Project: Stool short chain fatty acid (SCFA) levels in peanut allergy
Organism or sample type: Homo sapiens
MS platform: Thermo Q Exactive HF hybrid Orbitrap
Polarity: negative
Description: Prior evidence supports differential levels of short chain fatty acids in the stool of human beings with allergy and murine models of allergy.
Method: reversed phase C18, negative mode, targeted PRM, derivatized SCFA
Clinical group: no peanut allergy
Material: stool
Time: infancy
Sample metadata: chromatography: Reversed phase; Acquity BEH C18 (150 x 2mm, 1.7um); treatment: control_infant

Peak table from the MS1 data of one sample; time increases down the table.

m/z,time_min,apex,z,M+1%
186.887,4.63,7.2e3,-,-
158.892,4.63,7.0e3,-,-
213.037,4.63,6.7e3,-,-
249.924,4.63,6.6e3,-,-
180.929,4.63,1.1e4,-,-
168.947,4.63,8.5e3,-,-
385.879,4.63,8.4e3,-,-
420.859,4.63,7.8e3,-,-
460.856,4.63,7.6e3,-,-
239.934,4.63,7.1e3,-,-
365.848,4.63,7.0e3,-,-
250.915,4.64,8.7e3,-,-
273.097,4.64,6.9e3,-,-
257.048,4.64,6.2e3,-,-
171.831,4.64,7.2e3,-,-
222.919,4.64,6.4e3,-,-
333.914,4.64,8.9e3,-,-
219.930,4.64,8.8e3,-,-
184.889,4.65,1.0e4,-,-
288.914,4.65,7.7e3,-,-
164.045,4.65,7.3e3,-,-
165.929,4.65,7.1e3,-,-
333.877,4.65,6.3e3,-,-
237.924,4.65,6.2e3,-,-
340.876,4.66,7.1e3,-,-
173.044,4.66,6.4e3,-,-
171.019,4.66,1.3e4,-,-
326.062,4.66,9.4e3,-,-
221.842,4.67,7.8e3,-,-
168.946,4.67,7.6e3,-,-
162.907,4.67,7.6e3,-,-
207.984,4.67,6.7e3,-,-
283.946,4.67,6.4e3,-,-
198.985,4.67,5.7e3,-,-
224.902,4.67,6.1e3,-,-
319.888,4.68,8.7e3,-,-
332.915,4.68,7.4e3,-,-
235.990,4.68,1.4e4,-,-
320.870,4.68,8.7e3,-,-
266.994,4.68,8.3e3,-,-
278.937,4.68,7.3e3,-,-
226.900,4.69,9.7e3,-,-
247.889,4.69,8.9e3,-,-
254.905,4.69,8.0e3,-,-
198.922,4.69,7.4e3,-,-
314.923,4.69,6.3e3,-,-
156.986,4.69,6.2e3,-,-
231.853,4.69,1.0e4,-,-
187.910,4.69,7.6e3,-,-
159.981,4.69,7.4e3,-,-
246.923,4.69,7.4e3,-,-
231.087,4.69,7.1e3,-,-
384.862,4.69,7.0e3,-,-
284.915,4.69,7.0e3,-,-
249.924,4.69,5.9e3,-,-
322.065,4.70,8.3e3,-,-
174.996,4.70,1.7e4,-,-
373.904,4.70,7.5e3,-,-
392.846,4.70,6.9e3,-,-
355.893,4.70,6.4e3,-,-
413.889,4.70,6.4e3,-,-
152.882,4.71,8.7e3,-,-
470.885,4.71,7.8e3,-,-
231.870,4.71,7.5e3,-,-
210.983,4.71,1.0e4,-,-
196.884,4.71,9.3e3,-,-
259.909,4.71,7.8e3,-,-
267.046,4.71,7.0e3,-,-
158.892,4.71,6.7e3,-,-
375.843,4.72,9.7e3,-,-
251.078,4.72,2.2e4,-,-
254.097,4.72,1.1e4,-,-
159.084,4.72,8.1e3,-,-
350.923,4.72,6.3e3,-,-
236.911,4.72,6.1e3,-,-
181.153,4.72,2.1e4,-,-
220.923,4.72,9.7e3,-,-
273.923,4.72,7.7e3,-,-
214.883,4.72,7.3e3,-,-
213.037,4.72,7.1e3,-,-
456.878,4.72,7.0e3,-,-
340.876,4.72,6.4e3,-,-
159.981,4.73,8.0e3,-,-
386.861,4.73,6.3e3,-,-
236.936,4.73,6.0e3,-,-
171.019,4.74,8.5e3,-,-
273.097,4.74,7.8e3,-,-
239.128,4.74,7.4e3,-,-
208.982,4.74,7.4e3,-,-
312.935,4.74,7.1e3,-,-
172.829,4.74,6.6e3,-,-
244.960,4.75,1.6e4,-,-
282.953,4.75,1.1e4,-,-
392.846,4.75,7.7e3,-,-
199.001,4.75,6.8e3,-,-
273.047,4.75,1.3e4,-,-
388.873,4.75,9.9e3,-,-
250.915,4.75,7.8e3,-,-
386.120,4.75,7.5e3,-,-
284.915,4.75,6.3e3,-,-
150.946,4.75,1.4e4,-,-
278.039,4.75,1.1e4,-,-
400.909,4.75,7.8e3,-,-
287.915,4.75,7.7e3,-,-
173.044,4.75,7.6e3,-,-
391.896,4.75,6.9e3,-,-
250.883,4.75,6.7e3,-,-
306.877,4.76,9.5e3,-,-
191.930,4.76,8.0e3,-,-
246.028,4.76,6.7e3,-,-
235.861,4.76,1.2e4,-,-
168.947,4.76,7.8e3,-,-
207.877,4.76,6.7e3,-,-
206.839,4.77,7.1e3,-,-
222.919,4.77,7.0e3,-,-
327.859,4.77,6.5e3,-,-
237.924,4.77,6.5e3,-,-
175.060,4.77,8.8e3,-,-
186.911,4.77,7.9e3,-,-
159.981,4.78,6.7e3,-,-
164.034,4.78,9.1e3,-,-
204.966,4.78,8.6e3,-,-
308.911,4.78,8.1e3,-,-
359.852,4.78,7.7e3,-,-
245.102,4.78,7.0e3,-,-
203.055,4.78,6.4e3,-,-
174.997,4.79,1.5e4,-,-
420.859,4.79,8.0e3,-,-
191.930,4.79,7.7e3,-,-
367.906,4.79,6.5e3,-,-
180.929,4.79,1.1e4,-,-
433.836,4.80,8.8e3,-,-
226.899,4.80,9.0e3,-,-
237.955,4.80,8.3e3,-,-
168.947,4.80,8.2e3,-,-
246.923,4.80,8.0e3,-,-
257.102,4.80,7.2e3,-,-
256.920,4.80,7.1e3,-,-
164.894,4.80,6.5e3,-,-
377.843,4.80,7.2e3,-,-
332.915,4.81,7.3e3,-,-
226.899,4.81,7.2e3,-,-
152.882,4.81,7.4e3,-,-
333.877,4.81,7.0e3,-,-
301.905,4.81,5.9e3,-,-
384.862,4.82,8.3e3,-,-
231.087,4.83,6.9e3,-,-
164.034,4.83,6.2e3,-,-
319.888,4.84,8.4e3,-,-
177.844,4.84,8.0e3,-,-
289.890,4.84,7.6e3,-,-
398.886,4.84,7.3e3,-,-
199.001,4.84,7.2e3,-,-
312.875,4.84,6.7e3,-,-
249.924,4.84,6.2e3,-,-
463.895,4.84,8.8e3,-,-
222.919,4.84,8.7e3,-,-
203.092,4.84,7.5e3,-,-
417.924,4.85,9.0e3,-,-
195.906,4.85,7.2e3,-,-
282.953,4.85,6.9e3,-,-
352.911,4.85,6.4e3,-,-
385.879,4.85,9.5e3,-,-
282.879,4.85,7.4e3,-,-
239.128,4.85,7.3e3,-,-
243.917,4.85,6.9e3,-,-
410.812,4.86,8.1e3,-,-
299.841,4.86,8.0e3,-,-
172.829,4.86,7.1e3,-,-
313.880,4.86,7.1e3,-,-
209.012,4.86,6.5e3,-,-
198.894,4.86,6.2e3,-,-
200.997,4.86,5.7e3,-,-
460.856,4.86,6.6e3,-,-
333.915,4.86,6.2e3,-,-
151.039,4.87,7.4e3,-,-
243.087,4.87,6.7e3,-,-
405.876,4.87,6.2e3,-,-
254.905,4.87,6.1e3,-,-
251.901,4.87,5.9e3,-,-
250.915,4.87,9.6e3,-,-
271.907,4.87,7.4e3,-,-
340.876,4.87,7.0e3,-,-
179.841,4.87,6.4e3,-,-
277.906,4.88,8.1e3,-,-
168.947,4.88,8.1e3,-,-
174.933,4.88,7.1e3,-,-
350.923,4.88,6.3e3,-,-
189.907,4.88,6.3e3,-,-
284.906,4.88,9.4e3,-,-
215.066,4.88,7.8e3,-,-
242.899,4.88,7.1e3,-,-
386.861,4.88,6.7e3,-,-
327.001,4.88,6.5e3,-,-
207.011,4.88,6.4e3,-,-
306.858,4.89,8.0e3,-,-
164.045,4.89,7.9e3,-,-
246.923,4.89,7.6e3,-,-
274.960,4.89,6.2e3,-,-
288.914,4.90,1.0e4,-,-
226.899,4.90,8.2e3,-,-
411.881,4.90,7.3e3,-,-
359.852,4.90,6.7e3,-,-
306.877,4.90,8.2e3,-,-
173.044,4.90,6.9e3,-,-
460.856,4.91,7.1e3,-,-
368.919,4.91,7.0e3,-,-
243.917,4.91,6.9e3,-,-
314.873,4.91,6.9e3,-,-
168.947,4.91,6.2e3,-,-
164.894,4.91,5.7e3,-,-
258.891,4.92,7.6e3,-,-
420.859,4.92,7.1e3,-,-
191.931,4.93,7.2e3,-,-
164.034,4.93,6.9e3,-,-
213.037,4.93,6.4e3,-,-
243.955,4.93,1.0e4,-,-
405.876,4.93,7.7e3,-,-
158.892,4.93,6.7e3,-,-
198.884,4.93,6.6e3,-,-
239.128,4.93,6.3e3,-,-
299.841,4.93,6.2e3,-,-
213.076,4.93,6.0e3,-,-
419.888,4.93,5.8e3,-,-
207.983,4.93,5.7e3,-,-
174.996,4.94,1.7e4,-,-
384.874,4.94,9.3e3,-,-
215.066,4.94,6.3e3,-,-
269.906,4.94,7.9e3,-,-
308.911,4.94,7.7e3,-,-
214.883,4.94,7.5e3,-,-
433.836,4.94,7.5e3,-,-
195.906,4.94,6.8e3,-,-
284.906,4.94,6.8e3,-,-
199.001,4.94,6.1e3,-,-
239.934,4.95,7.9e3,-,-
281.854,4.95,7.9e3,-,-
203.092,4.95,5.9e3,-,-
189.029,4.95,5.8e3,-,-
295.104,4.95,9.0e3,-,-
400.909,4.95,8.3e3,-,-
375.843,4.95,7.4e3,-,-
247.890,4.95,7.0e3,-,-
161.893,4.95,6.7e3,-,-
369.860,4.96,8.9e3,-,-
470.885,4.96,8.8e3,-,-
221.842,4.96,6.5e3,-,-
174.914,4.96,1.9e4,-,-
333.915,4.96,6.9e3,-,-
271.907,4.97,6.9e3,-,-
168.946,4.97,6.9e3,-,-
424.911,4.97,6.2e3,-,-
266.994,4.98,1.0e4,-,-
366.874,4.98,6.5e3,-,-
157.061,4.98,5.7e3,-,-
187.941,4.98,7.2e3,-,-
151.039,4.98,6.7e3,-,-
251.901,4.98,6.3e3,-,-
249.904,4.98,1.8e4,-,-
368.919,4.98,6.5e3,-,-
189.087,4.98,6.4e3,-,-
318.865,4.98,6.4e3,-,-
183.913,4.99,8.9e3,-,-
310.068,4.99,8.6e3,-,-
495.845,4.99,7.1e3,-,-
390.891,4.99,6.7e3,-,-
400.909,4.99,6.0e3,-,-
267.046,4.99,6.0e3,-,-
277.906,4.99,5.8e3,-,-
168.947,5.00,8.9e3,-,-
464.868,5.00,9.8e3,-,-
237.955,5.00,7.6e3,-,-
240.886,5.00,7.1e3,-,-
224.902,5.00,6.9e3,-,-
192.970,5.00,6.2e3,-,-
207.877,5.00,6.1e3,-,-
284.906,5.01,7.1e3,-,-
282.953,5.01,7.0e3,-,-
267.923,5.01,8.8e3,-,-
191.930,5.01,8.3e3,-,-
226.110,5.01,7.5e3,-,-
181.016,5.02,8.0e3,-,-
162.907,5.02,7.7e3,-,-
273.923,5.02,7.6e3,-,-
245.102,5.02,7.5e3,-,-
208.982,5.02,7.0e3,-,-
373.905,5.02,8.0e3,-,-
169.944,5.02,5.7e3,-,-
469.912,5.02,6.4e3,-,-
158.892,5.02,6.3e3,-,-
258.891,5.03,7.3e3,-,-
211.830,5.03,6.0e3,-,-
255.950,5.03,5.8e3,-,-
249.924,5.03,5.8e3,-,-
220.923,5.03,9.3e3,-,-
187.910,5.03,7.5e3,-,-
360.104,5.04,2.1e4,-,-
216.888,5.04,1.1e4,-,-
165.929,5.04,9.3e3,-,-
289.890,5.04,7.4e3,-,-
398.886,5.04,7.2e3,-,-
172.829,5.04,6.7e3,-,-
168.947,5.04,6.5e3,-,-
171.019,5.04,8.0e3,-,-
405.876,5.04,7.2e3,-,-
277.906,5.04,5.7e3,-,-
367.906,5.05,8.5e3,-,-
152.924,5.05,7.6e3,-,-
166.960,5.05,6.1e3,-,-
261.850,5.06,8.2e3,-,-
152.882,5.06,6.6e3,-,-
460.856,5.06,6.6e3,-,-
368.919,5.06,6.2e3,-,-
357.083,5.06,1.5e4,-,-
226.900,5.06,8.7e3,-,-
158.892,5.06,7.5e3,-,-
273.923,5.06,7.1e3,-,-
324.942,5.06,6.9e3,-,-
355.893,5.06,6.3e3,-,-
291.865,5.06,8.4e3,-,-
333.877,5.06,7.8e3,-,-
433.836,5.06,7.3e3,-,-
256.920,5.06,7.0e3,-,-
392.846,5.06,6.3e3,-,-
173.044,5.06,6.1e3,-,-
247.889,5.06,6.0e3,-,-
362.902,5.07,1.5e4,-,-
282.953,5.07,7.5e3,-,-
199.001,5.07,6.8e3,-,-
424.911,5.07,6.2e3,-,-
323.900,5.07,6.1e3,-,-
274.960,5.07,5.7e3,-,-
239.896,5.08,7.9e3,-,-
181.931,5.08,7.8e3,-,-
191.931,5.08,7.4e3,-,-
209.012,5.09,7.0e3,-,-
312.875,5.09,7.5e3,-,-
313.880,5.09,5.9e3,-,-
159.981,5.10,8.6e3,-,-
242.887,5.10,7.9e3,-,-
257.048,5.10,8.9e3,-,-
237.955,5.10,8.1e3,-,-
191.929,5.10,5.9e3,-,-
172.929,5.10,5.8e3,-,-
168.946,5.11,6.7e3,-,-
243.087,5.11,6.5e3,-,-
469.912,5.11,5.8e3,-,-
324.858,5.11,7.6e3,-,-
350.858,5.11,7.3e3,-,-
224.902,5.11,6.5e3,-,-
227.092,5.12,7.9e3,-,-
234.157,5.12,9.1e3,-,-
203.092,5.12,8.3e3,-,-
239.128,5.12,6.0e3,-,-
269.048,5.13,1.1e4,-,-
317.921,5.13,8.1e3,-,-
254.905,5.13,8.1e3,-,-
173.936,5.13,6.5e3,-,-
247.889,5.13,6.2e3,-,-
226.069,5.13,6.2e3,-,-
200.997,5.13,6.1e3,-,-
199.001,5.13,5.7e3,-,-
323.099,5.13,1.7e4,-,-
226.110,5.13,7.8e3,-,-
172.829,5.13,6.7e3,-,-
164.894,5.13,6.7e3,-,-
180.930,5.13,9.6e3,-,-
191.930,5.13,8.4e3,-,-
168.947,5.14,8.0e3,-,-
184.889,5.14,7.4e3,-,-
174.915,5.14,6.8e3,-,-
175.116,5.14,2.1e4,-,-
235.990,5.14,9.7e3,-,-
314.923,5.14,7.3e3,-,-
181.015,5.15,1.1e4,-,-
405.876,5.15,6.7e3,-,-
187.888,5.15,8.5e3,-,-
201.076,5.16,1.2e4,-,-
151.039,5.16,7.3e3,-,-
340.876,5.16,6.0e3,-,-
198.922,5.16,5.7e3,-,-
217.958,5.16,9.6e3,-,-
265.083,5.16,8.7e3,-,-
186.911,5.16,8.2e3,-,-
313.880,5.16,7.9e3,-,-
361.045,5.17,1.2e4,-,-
192.970,5.17,7.5e3,-,-
226.900,5.17,7.4e3,-,-
258.891,5.17,5.9e3,-,-
361.055,5.17,1.5e4,-,-
389.024,5.17,1.5e4,-,-
359.969,5.17,1.4e4,-,-
361.967,5.17,1.1e4,-,-
373.904,5.17,7.8e3,-,-
308.911,5.17,7.6e3,-,-
174.933,5.17,6.7e3,-,-
433.836,5.17,6.0e3,-,-
475.988,5.18,1.1e4,-,-
323.034,5.18,1.1e4,-,-
384.874,5.18,9.5e3,-,-
